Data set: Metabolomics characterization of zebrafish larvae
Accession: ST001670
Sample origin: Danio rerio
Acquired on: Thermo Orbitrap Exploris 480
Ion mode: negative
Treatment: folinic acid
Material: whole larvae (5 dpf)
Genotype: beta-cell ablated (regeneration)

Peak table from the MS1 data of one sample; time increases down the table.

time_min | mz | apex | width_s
8.84 | 75.009 | 1.1e5 | 36
8.85 | 93.009 | 1.8e5 | 24
8.85 | 88.004 | 1.5e5 | 6
8.85 | 103.015 | 1.4e5 | 3
8.90 | 116.929 | 2.8e5 | 4
8.90 | 234.872 | 6.1e4 | 32
8.91 | 238.870 | 7.2e4 | 32
8.92 | 94.981 | 1.1e5 | 12
8.92 | 236.953 | 9.7e4 | 10
8.92 | 237.871 | 6.9e4 | 29
8.92 | 156.895 | 6.4e4 | 43
8.94 | 272.883 | 1.1e5 | 13
8.94 | 240.871 | 1.1e5 | 32
8.94 | 154.947 | 8.6e4 | 38
8.94 | 160.893 | 7.3e4 | 61
8.94 | 208.935 | 7.0e4 | 24
8.94 | 159.894 | 6.0e4 | 70
8.95 | 116.929 | 3.0e5 | 4
8.95 | 119.035 | 2.3e5 | 5
9.00 | 124.002 | 2.7e5 | 9
9.00 | 216.135 | 9.3e4 | 5
9.01 | 88.004 | 1.6e5 | 38
9.02 | 134.047 | 1.4e5 | 4
9.02 | 244.142 | 7.1e4 | 5
9.04 | 180.931 | 6.0e4 | 8
9.06 | 85.004 | 6.3e5 | 6
9.06 | 96.970 | 5.6e5 | 3
9.06 | 194.947 | 2.4e5 | 9
9.06 | 292.924 | 8.7e4 | 22
9.07 | 83.025 | 4.5e5 | 4
9.07 | 106.041 | 2.2e5 | 3
9.07 | 98.025 | 1.5e5 | 3
9.07 | 114.980 | 9.5e4 | 10
9.07 | 91.030 | 7.8e4 | 5
9.07 | 92.025 | 7.6e4 | 4
9.07 | 84.009 | 7.3e4 | 3
9.08 | 75.009 | 1.5e5 | 4
9.08 | 518.909 | 8.0e4 | 16
9.08 | 252.039 | 7.4e4 | 8
9.10 | 125.960 | 5.9e5 | 5
9.10 | 85.004 | 4.5e5 | 3
9.10 | 156.982 | 3.9e5 | 5
9.10 | 122.960 | 2.7e5 | 15
9.10 | 226.937 | 2.5e5 | 16
9.10 | 144.979 | 1.4e5 | 14
9.10 | 325.908 | 1.3e5 | 12
9.10 | 95.025 | 1.2e5 | 11
9.10 | 396.971 | 7.8e4 | 11
9.12 | 120.032 | 2.8e5 | 5
9.12 | 156.979 | 1.2e5 | 7
9.12 | 80.002 | 9.3e4 | 5
9.13 | 439.907 | 1.0e5 | 12
9.13 | 521.866 | 9.7e4 | 11
9.13 | 423.887 | 8.8e4 | 12
9.13 | 729.836 | 7.9e4 | 11
9.13 | 718.820 | 6.8e4 | 12
9.13 | 813.797 | 6.5e4 | 9
9.14 | 730.837 | 5.0e5 | 12
9.14 | 629.860 | 3.7e5 | 9
9.14 | 842.829 | 3.6e5 | 9
9.14 | 437.909 | 3.5e5 | 13
9.14 | 454.918 | 3.5e5 | 12
9.14 | 129.955 | 3.3e5 | 12
9.14 | 618.845 | 3.2e5 | 12
9.14 | 533.882 | 3.0e5 | 8
9.14 | 419.891 | 2.9e5 | 12
9.14 | 535.885 | 2.8e5 | 12
9.14 | 552.897 | 2.7e5 | 9
9.14 | 356.940 | 2.7e5 | 12
9.14 | 828.814 | 2.4e5 | 11
9.14 | 727.838 | 2.1e5 | 8
9.14 | 745.856 | 1.9e5 | 10
9.14 | 339.923 | 1.8e5 | 13
9.14 | 825.815 | 1.8e5 | 9
9.14 | 615.845 | 1.6e5 | 11
9.14 | 440.903 | 1.5e5 | 12
9.14 | 522.866 | 1.5e5 | 13
9.14 | 352.974 | 1.3e5 | 10
9.14 | 352.916 | 1.3e5 | 11
9.14 | 748.850 | 1.2e5 | 9
9.14 | 827.812 | 9.1e4 | 10
9.14 | 635.860 | 9.0e4 | 9
9.14 | 814.798 | 8.6e4 | 10
9.14 | 71.876 | 8.5e4 | 9
9.14 | 156.941 | 8.2e4 | 13
9.14 | 526.834 | 7.3e4 | 13
9.14 | 450.880 | 7.0e4 | 8
9.14 | 157.007 | 6.2e4 | 8
9.14 | 97.978 | 6.1e4 | 14
9.15 | 147.959 | 1.5e5 | 42
9.15 | 126.955 | 8.5e4 | 17
9.15 | 738.464 | 8.2e4 | 6
9.15 | 811.798 | 5.8e4 | 9
9.16 | 85.004 | 6.0e5 | 11
9.16 | 408.875 | 1.8e5 | 9
9.16 | 341.931 | 7.2e4 | 11
9.17 | 342.925 | 9.5e4 | 13
9.17 | 127.958 | 7.4e4 | 11
9.17 | 532.887 | 7.0e4 | 11
9.18 | 506.852 | 9.0e4 | 16
9.21 | 520.868 | 4.5e5 | 13
9.21 | 716.821 | 1.6e5 | 10
9.21 | 89.024 | 1.4e5 | 42
9.21 | 604.829 | 9.6e4 | 11
9.21 | 845.831 | 8.0e4 | 8
9.21 | 816.797 | 7.0e4 | 9
9.22 | 310.934 | 6.0e5 | 9
9.22 | 746.852 | 5.9e5 | 9
9.22 | 321.914 | 4.6e5 | 14
9.22 | 237.953 | 4.5e5 | 13
9.22 | 434.948 | 4.2e5 | 9
9.22 | 647.879 | 4.2e5 | 9
9.22 | 119.035 | 3.4e5 | 27
9.22 | 83.025 | 3.4e5 | 3
9.22 | 506.888 | 3.4e5 | 15
9.22 | 732.836 | 2.9e5 | 11
9.22 | 532.925 | 2.6e5 | 13
9.22 | 551.901 | 2.5e5 | 9
9.22 | 686.811 | 2.5e5 | 6
9.22 | 410.909 | 2.3e5 | 7
9.22 | 120.032 | 2.3e5 | 38
9.22 | 424.889 | 2.1e5 | 13
9.22 | 517.868 | 2.1e5 | 11
9.22 | 631.859 | 1.8e5 | 10
9.22 | 492.873 | 1.8e5 | 8
9.22 | 784.788 | 1.8e5 | 10
9.22 | 106.041 | 1.6e5 | 3
9.22 | 296.919 | 1.5e5 | 12
9.22 | 588.834 | 1.4e5 | 7
9.22 | 830.812 | 1.4e5 | 9
9.22 | 620.844 | 1.4e5 | 12
9.22 | 731.839 | 1.3e5 | 11
9.22 | 330.880 | 1.3e5 | 17
9.22 | 636.858 | 1.3e5 | 5
9.22 | 630.901 | 1.3e5 | 13
9.22 | 604.865 | 1.2e5 | 11
9.22 | 323.912 | 1.2e5 | 11
9.22 | 239.951 | 1.1e5 | 7
9.22 | 829.815 | 1.0e5 | 11
9.22 | 428.856 | 1.0e5 | 16
9.22 | 770.773 | 1.0e5 | 7
9.22 | 318.914 | 1.0e5 | 9
9.22 | 772.771 | 9.8e4 | 9
9.22 | 421.889 | 9.5e4 | 10
9.22 | 97.041 | 8.8e4 | 14
9.22 | 713.822 | 8.5e4 | 9
9.22 | 241.948 | 8.4e4 | 12
9.22 | 884.761 | 8.1e4 | 14
9.22 | 519.866 | 8.0e4 | 11
9.22 | 494.950 | 7.9e4 | 11
9.22 | 396.894 | 7.7e4 | 18
9.22 | 868.749 | 7.4e4 | 13
9.22 | 252.039 | 7.3e4 | 12
9.22 | 96.020 | 6.5e4 | 9
9.22 | 258.964 | 6.4e4 | 4
9.22 | 606.862 | 6.4e4 | 14
9.22 | 494.871 | 6.3e4 | 18
9.22 | 390.901 | 6.0e4 | 20
9.22 | 616.886 | 5.9e4 | 11
9.22 | 293.919 | 5.9e4 | 14
9.22 | 617.843 | 5.9e4 | 9
9.23 | 201.017 | 3.7e5 | 22
9.23 | 394.896 | 2.0e5 | 12
9.23 | 452.902 | 1.2e5 | 7
9.23 | 882.764 | 1.2e5 | 5
9.23 | 674.794 | 7.3e4 | 12
9.23 | 380.880 | 6.6e4 | 9
9.23 | 223.937 | 6.1e4 | 10
9.24 | 310.898 | 1.6e5 | 14
9.25 | 672.795 | 1.3e5 | 17
9.26 | 143.970 | 6.2e5 | 6
9.26 | 574.818 | 7.4e4 | 18
9.27 | 92.011 | 7.5e4 | 3
9.27 | 145.969 | 6.4e4 | 6
9.28 | 158.970 | 9.7e4 | 12
9.33 | 121.016 | 6.5e4 | 11
9.35 | 187.002 | 1.2e5 | 9
9.35 | 129.955 | 1.1e5 | 3
9.35 | 294.903 | 6.9e4 | 10
9.36 | 112.986 | 1.8e5 | 3
9.39 | 154.062 | 5.2e5 | 9
9.39 | 322.955 | 4.1e5 | 5
9.39 | 85.004 | 3.9e5 | 4
9.39 | 126.965 | 3.0e5 | 53
9.39 | 420.932 | 1.9e5 | 5
9.39 | 294.961 | 1.3e5 | 6
9.39 | 392.937 | 8.9e4 | 5
9.39 | 406.917 | 7.3e4 | 3
9.39 | 378.922 | 7.1e4 | 5
9.39 | 319.956 | 7.0e4 | 6
9.39 | 280.945 | 6.1e4 | 6
9.39 | 314.906 | 6.0e4 | 3
9.40 | 142.020 | 6.3e5 | 3
9.40 | 109.986 | 4.7e5 | 3
9.40 | 308.940 | 9.0e4 | 6
9.40 | 502.936 | 7.6e4 | 4
9.41 | 83.025 | 4.3e5 | 3
9.41 | 106.041 | 2.1e5 | 3
9.41 | 109.041 | 1.4e5 | 3
9.41 | 516.951 | 1.0e5 | 5
9.41 | 86.025 | 7.1e4 | 18
9.42 | 418.974 | 4.8e5 | 7
9.42 | 404.958 | 2.7e5 | 5
9.42 | 278.987 | 1.6e5 | 14
9.42 | 376.963 | 1.1e5 | 7
9.42 | 236.065 | 9.9e4 | 14
9.42 | 390.943 | 8.7e4 | 5
9.42 | 584.938 | 6.0e4 | 5
9.43 | 224.978 | 3.1e5 | 12
9.43 | 500.977 | 2.9e5 | 6
9.43 | 360.989 | 2.0e5 | 7
9.43 | 486.962 | 2.0e5 | 6
9.43 | 292.966 | 1.9e5 | 9
9.43 | 374.969 | 1.8e5 | 12
9.43 | 568.964 | 1.2e5 | 5
9.43 | 346.974 | 1.1e5 | 12
9.43 | 458.967 | 9.7e4 | 10
9.43 | 298.932 | 7.8e4 | 10
9.43 | 472.946 | 7.4e4 | 5
9.43 | 380.935 | 6.0e4 | 7
9.46 | 470.987 | 5.8e5 | 7
9.46 | 456.972 | 2.0e5 | 10
9.46 | 582.980 | 1.8e5 | 8
9.46 | 303.982 | 1.4e5 | 7
9.46 | 385.985 | 1.0e5 | 8
9.46 | 273.992 | 8.4e4 | 9
9.46 | 664.983 | 8.3e4 | 9
9.46 | 650.968 | 8.2e4 | 7
9.46 | 390.983 | 7.2e4 | 7
9.47 | 206.005 | 4.8e5 | 10
9.47 | 99.006 | 3.9e5 | 10
9.47 | 267.046 | 1.3e5 | 12
9.47 | 110.981 | 1.1e5 | 6
9.48 | 567.006 | 5.1e5 | 6
9.48 | 181.009 | 4.0e5 | 12
9.48 | 263.013 | 3.5e5 | 10
9.48 | 288.008 | 3.0e5 | 7
9.48 | 649.009 | 2.6e5 | 6
9.48 | 225.024 | 1.5e5 | 9
9.48 | 349.049 | 1.4e5 | 10
9.48 | 716.997 | 9.1e4 | 5
9.48 | 413.003 | 7.9e4 | 10
9.48 | 620.978 | 7.6e4 | 8
9.48 | 431.052 | 7.4e4 | 10
9.48 | 492.990 | 7.3e4 | 7
9.48 | 590.966 | 7.0e4 | 6
9.48 | 576.951 | 7.0e4 | 7
9.48 | 452.014 | 6.3e4 | 7
9.49 | 537.017 | 4.8e5 | 6
9.49 | 345.016 | 3.6e5 | 7
9.49 | 552.991 | 3.5e5 | 7
9.49 | 440.998 | 3.1e5 | 9
9.49 | 633.035 | 3.1e5 | 5
9.49 | 619.020 | 2.8e5 | 5
9.49 | 634.994 | 2.1e5 | 6
9.49 | 427.019 | 1.7e5 | 6
9.49 | 282.958 | 1.4e5 | 10
9.49 | 331.000 | 1.3e5 | 10
9.49 | 404.998 | 1.3e5 | 7
9.49 | 715.038 | 1.3e5 | 5
9.49 | 731.012 | 1.2e5 | 4
9.49 | 701.022 | 1.1e5 | 6
9.49 | 248.997 | 1.0e5 | 12
9.49 | 344.979 | 9.8e4 | 9
9.49 | 605.004 | 9.0e4 | 5
9.49 | 410.987 | 8.6e4 | 9
9.49 | 509.022 | 8.1e4 | 7
9.49 | 364.961 | 7.8e4 | 9
9.49 | 389.988 | 7.6e4 | 8
9.49 | 426.982 | 7.4e4 | 9
9.49 | 574.993 | 6.7e4 | 6
9.49 | 672.970 | 6.6e4 | 5
9.49 | 417.036 | 6.3e4 | 9
9.49 | 687.007 | 5.9e4 | 7
9.50 | 141.010 | 2.0e5 | 10
9.50 | 538.975 | 1.3e5 | 6
9.50 | 210.000 | 1.1e5 | 9
9.50 | 141.008 | 1.0e5 | 12
9.50 | 292.002 | 7.9e4 | 6
9.50 | 141.027 | 6.7e4 | 14
9.51 | 358.995 | 6.7e5 | 9
9.51 | 276.992 | 6.6e5 | 10
9.51 | 224.023 | 6.0e5 | 10
9.51 | 194.989 | 3.4e5 | 12
9.51 | 128.005 | 3.2e5 | 12
9.51 | 113.981 | 2.5e5 | 12
9.51 | 523.001 | 1.7e5 | 6
9.51 | 129.006 | 9.4e4 | 10
9.51 | 166.994 | 8.9e4 | 14
9.51 | 191.989 | 7.8e4 | 7
9.51 | 84.991 | 7.5e4 | 19
9.51 | 428.977 | 7.3e4 | 10
9.51 | 508.985 | 6.1e4 | 7
9.52 | 85.004 | 6.0e5 | 16
9.52 | 106.986 | 4.0e5 | 10
9.52 | 370.011 | 1.5e5 | 7
9.52 | 260.976 | 1.0e5 | 12
9.52 | 508.964 | 7.0e4 | 10
9.54 | 110.981 | 1.1e5 | 4
9.54 | 126.995 | 6.0e4 | 5
9.55 | 262.976 | 1.4e5 | 7
9.55 | 119.017 | 1.3e5 | 5
9.55 | 135.042 | 7.9e4 | 13
9.55 | 164.957 | 6.2e4 | 17
9.56 | 185.043 | 6.9e5 | 14
9.56 | 99.006 | 4.2e5 | 7
9.56 | 178.973 | 2.5e5 | 17
9.56 | 221.031 | 2.0e5 | 4
9.56 | 168.028 | 1.1e5 | 12
9.58 | 171.027 | 3.1e5 | 10
9.59 | 165.022 | 7.6e4 | 12
9.59 | 149.094 | 7.2e4 | 6
9.59 | 264.971 | 6.1e4 | 6
9.60 | 103.015 | 1.7e5 | 45
9.60 | 117.046 | 1.3e5 | 72
9.64 | 119.035 | 2.5e5 | 5
9.64 | 134.047 | 1.4e5 | 10
9.66 | 85.004 | 6.2e5 | 6
9.66 | 112.986 | 5.1e5 | 11
9.68 | 94.981 | 6.9e4 | 8
9.71 | 96.970 | 4.7e5 | 19
9.71 | 83.025 | 2.8e5 | 5
9.71 | 98.025 | 1.5e5 | 17
9.75 | 89.024 | 1.1e5 | 20
9.76 | 119.035 | 2.8e5 | 8
9.79 | 94.981 | 8.6e4 | 7
9.81 | 88.004 | 1.3e5 | 20
9.84 | 112.986 | 2.7e5 | 13
9.84 | 116.929 | 1.9e5 | 11
9.93 | 96.970 | 5.7e5 | 17
9.93 | 78.959 | 7.1e4 | 21
9.94 | 83.025 | 2.0e5 | 8
9.94 | 120.032 | 1.7e5 | 16
9.97 | 75.009 | 9.7e4 | 2
9.98 | 112.986 | 2.3e5 | 8
9.98 | 93.009 | 1.4e5 | 21
10.02 | 75.009 | 1.3e5 | 16
10.02 | 98.025 | 1.3e5 | 10
10.03 | 103.015 | 1.7e5 | 21
10.04 | 126.965 | 2.7e5 | 54
10.06 | 116.929 | 2.6e5 | 8
10.08 | 96.970 | 5.3e5 | 5
10.08 | 120.032 | 1.6e5 | 5
10.09 | 85.004 | 6.7e5 | 10
10.09 | 124.002 | 2.6e5 | 4
10.09 | 89.024 | 1.1e5 | 23
10.11 | 83.025 | 2.5e5 | 14
10.11 | 88.004 | 1.3e5 | 26
10.11 | 78.959 | 6.5e4 | 17
10.14 | 124.002 | 2.4e5 | 5
10.19 | 116.929 | 3.1e5 | 11
10.19 | 119.035 | 2.6e5 | 6
10.23 | 120.032 | 1.5e5 | 7
10.26 | 75.009 | 9.8e4 | 5
10.27 | 119.035 | 2.9e5 | 5
10.27 | 124.002 | 2.5e5 | 16
10.27 | 112.986 | 2.1e5 | 8
10.27 | 83.025 | 1.6e5 | 3
10.28 | 121.030 | 2.8e5 | 48
10.30 | 120.032 | 1.4e5 | 4
10.32 | 83.025 | 2.4e5 | 3
10.32 | 94.981 | 1.2e5 | 39
10.35 | 96.970 | 6.2e5 | 7
10.35 | 85.005 | 4.3e5 | 7
10.35 | 119.035 | 3.1e5 | 9
10.36 | 120.032 | 1.7e5 | 7
10.37 | 98.025 | 1.1e5 | 19
10.41 | 83.025 | 1.5e5 | 5
10.41 | 89.024 | 1.1e5 | 8
10.42 | 112.986 | 2.1e5 | 5
10.46 | 124.002 | 1.8e5 | 3
10.48 | 120.032 | 1.6e5 | 5
10.48 | 106.041 | 1.1e5 | 6
10.50 | 112.986 | 2.0e5 | 7
10.50 | 88.004 | 1.2e5 | 70
10.51 | 116.929 | 3.9e5 | 19
10.51 | 83.025 | 1.9e5 | 3
10.52 | 120.032 | 1.8e5 | 4
10.55 | 75.009 | 1.4e5 | 15
10.58 | 85.004 | 5.9e5 | 7
10.58 | 75.009 | 2.2e5 | 2
10.58 | 83.025 | 1.9e5 | 42
10.58 | 98.025 | 1.6e5 | 4
10.61 | 221.031 | 7.5e4 | 27
10.61 | 313.186 | 6.4e4 | 8
10.62 | 112.985 | 4.3e5 | 3
10.62 | 124.002 | 2.9e5 | 29
10.62 | 94.981 | 2.8e5 | 3
10.62 | 227.101 | 2.7e5 | 10
10.62 | 241.086 | 1.3e5 | 8
10.62 | 147.030 | 1.2e5 | 43
10.63 | 173.958 | 1.5e5 | 76
10.63 | 270.003 | 1.4e5 | 24
10.63 | 319.064 | 1.2e5 | 14
10.63 | 243.075 | 1.1e5 | 9
10.63 | 129.019 | 6.8e4 | 19
10.64 | 152.109 | 2.3e5 | 10
10.64 | 265.075 | 2.2e5 | 43
10.64 | 243.062 | 1.7e5 | 24
10.64 | 174.947 | 1.6e5 | 47
